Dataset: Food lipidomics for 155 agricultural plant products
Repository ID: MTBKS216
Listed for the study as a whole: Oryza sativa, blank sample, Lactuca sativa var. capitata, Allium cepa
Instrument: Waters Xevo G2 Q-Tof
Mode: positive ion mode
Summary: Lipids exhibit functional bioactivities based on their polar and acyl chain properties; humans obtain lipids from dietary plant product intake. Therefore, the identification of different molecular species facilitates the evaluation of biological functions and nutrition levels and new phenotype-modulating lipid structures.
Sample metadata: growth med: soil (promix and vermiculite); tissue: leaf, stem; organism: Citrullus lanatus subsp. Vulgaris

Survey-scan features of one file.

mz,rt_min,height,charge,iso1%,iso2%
536.451,11.19,3.5e2,-,-,-
690.502,11.19,4.5e2,1,54,-
749.794,11.19,3.3e2,-,-,-
183.149,11.20,8.7e2,-,-,-
688.495,11.20,7.1e2,-,-,-
757.538,11.20,4.5e2,-,-,-
137.106,11.20,3.6e2,-,-,-
871.562,11.20,7.4e2,-,-,-
155.118,11.20,7.0e2,-,-,-
690.520,11.20,5.1e2,-,-,-
982.934,11.20,4.2e2,-,-,-
895.526,11.20,3.7e2,-,-,-
188.957,11.21,7.8e2,-,-,-
536.436,11.21,5.2e2,-,-,-
248.163,11.21,4.4e2,-,-,-
1036.968,11.21,4.2e2,-,-,-
892.549,11.21,3.2e2,-,-,-
171.147,11.22,8.0e2,-,-,-
907.537,11.22,3.2e2,-,-,-
147.927,11.22,7.0e2,-,-,-
392.286,11.22,5.7e2,-,-,-
995.955,11.23,7.7e2,-,-,-
151.123,11.23,4.6e2,-,-,-
486.445,11.23,3.2e2,-,-,-
942.887,11.23,4.0e2,-,-,-
147.931,11.24,1.2e3,-,-,-
139.123,11.24,6.5e2,-,-,-
708.777,11.24,5.4e2,-,-,-
450.360,11.24,5.1e2,-,-,-
279.158,11.24,4.7e2,-,-,-
241.202,11.24,4.2e2,-,-,-
427.383,11.24,4.1e2,-,-,-
188.961,11.24,1.0e3,-,-,-
409.379,11.24,6.5e2,-,-,-
171.149,11.24,5.9e2,-,-,-
712.494,11.24,3.4e2,-,-,-
129.104,11.24,5.6e2,-,-,-
149.932,11.25,1.3e3,-,-,-
982.892,11.25,3.2e2,-,-,-
871.579,11.25,9.5e2,-,-,-
